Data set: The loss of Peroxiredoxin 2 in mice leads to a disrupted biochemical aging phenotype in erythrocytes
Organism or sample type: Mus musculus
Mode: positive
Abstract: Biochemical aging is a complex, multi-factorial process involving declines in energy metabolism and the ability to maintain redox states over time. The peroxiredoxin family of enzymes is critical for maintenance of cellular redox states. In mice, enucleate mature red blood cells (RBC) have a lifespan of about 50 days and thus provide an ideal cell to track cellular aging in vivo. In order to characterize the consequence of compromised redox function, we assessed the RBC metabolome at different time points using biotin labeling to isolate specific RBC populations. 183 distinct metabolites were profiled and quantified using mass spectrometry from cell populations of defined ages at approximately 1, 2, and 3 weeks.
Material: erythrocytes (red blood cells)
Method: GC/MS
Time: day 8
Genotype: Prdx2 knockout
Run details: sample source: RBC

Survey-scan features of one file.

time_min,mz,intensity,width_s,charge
6.19,65.1,4.4e5,1,-
6.19,120.1,3.8e5,1,-
6.19,188.2,3.5e5,1,-
6.22,70.1,5.7e5,2,-
6.23,170.2,6.3e5,2,1
6.23,100.0,2.7e5,2,-
6.41,73.0,1.5e6,3,-
6.43,142.1,1.6e6,1,1
6.70,146.8,2.8e5,2,-
6.75,73.0,2.8e6,3,1
6.75,207.1,1.5e6,3,-
6.75,208.1,3.8e5,3,-
6.77,77.0,2.7e5,5,-
6.78,186.3,2.9e5,1,-
6.78,144.1,3.0e5,1,-
6.90,73.0,3.0e6,1,1
6.90,204.2,2.5e6,1,1
6.90,218.2,1.8e6,1,1
6.90,147.1,9.0e5,1,1
6.90,188.1,3.0e5,1,-
6.90,72.0,3.0e5,2,-
6.90,203.2,2.7e5,1,-
6.91,72.3,5.2e5,2,-
6.91,100.1,3.8e5,1,-
6.91,241.1,2.3e6,1,1
6.91,256.1,5.0e5,1,1
6.91,240.3,2.8e5,1,-
6.92,256.3,3.4e5,1,-
7.04,216.3,4.4e5,1,1
7.04,72.1,3.5e5,1,-
7.09,112.1,3.2e5,1,1
7.10,218.2,5.1e5,1,-
7.10,219.2,3.3e5,1,1
7.11,73.0,1.2e6,2,1
7.11,117.1,2.9e5,2,1
7.41,126.1,2.5e6,1,1
7.83,190.2,1.1e6,1,1
7.83,77.1,4.3e5,1,-
7.83,133.1,3.7e5,1,-
7.83,78.1,3.3e5,2,-
7.83,91.1,3.6e6,1,-
7.83,92.1,3.4e6,1,1
7.83,73.0,1.9e6,2,1
7.83,147.1,7.9e5,3,-
7.83,281.2,6.2e5,1,-
7.83,57.1,5.9e5,1,-
7.83,105.1,3.9e5,1,-
7.83,90.3,2.8e5,2,-
7.88,73.1,1.3e6,1,-
7.88,147.1,8.1e5,1,1
7.88,72.4,3.1e5,1,-
8.07,147.1,1.0e6,2,1
8.07,195.3,7.6e5,1,-
8.07,196.1,8.3e6,1,1
8.07,73.1,4.4e6,1,1
8.07,77.0,7.1e5,1,1
8.07,270.2,3.4e5,1,-
8.07,194.5,3.1e5,1,-
8.08,72.3,5.1e5,2,-
8.12,232.2,7.4e5,1,1
8.15,156.1,3.6e6,2,1
8.15,73.0,3.1e6,2,1
8.15,147.1,1.0e6,2,1
8.15,155.4,6.0e5,2,-
8.15,230.1,3.9e5,2,-
8.29,73.2,3.2e5,4,-
8.38,114.9,2.8e5,1,-
8.79,70.1,4.2e5,1,1
8.80,142.2,7.3e5,2,1
8.82,246.2,1.0e6,1,1
8.82,147.1,5.2e5,6,-
8.82,75.0,2.9e5,2,-
8.83,73.0,1.4e6,2,-
8.83,128.2,3.0e5,1,1
9.08,451.1,6.5e5,1,1
9.09,73.1,6.6e5,2,-
9.29,92.1,2.9e6,1,1
9.29,91.1,2.5e6,1,-
9.29,218.3,6.7e5,2,1
9.34,147.0,3.0e5,3,-
9.35,73.0,4.4e6,1,1
9.35,277.2,3.5e6,1,1
9.35,292.3,1.4e6,1,1
9.35,57.1,8.4e5,1,1
9.35,221.2,6.8e5,1,-
9.35,72.2,6.5e5,1,-
9.35,276.4,3.6e5,1,-
9.41,73.0,7.9e5,1,-
9.41,84.1,5.3e5,1,1
9.41,156.1,3.6e5,2,1
9.46,260.2,2.8e5,1,1
9.56,227.2,3.4e6,1,1
9.56,156.1,7.7e5,1,1
9.56,317.2,6.9e5,1,-
9.56,216.2,5.2e5,1,-
9.56,202.2,3.5e5,1,-
9.56,146.1,3.1e5,2,-
9.56,318.3,3.0e5,1,-
9.56,319.3,2.7e5,1,1
9.56,73.0,5.0e6,1,-
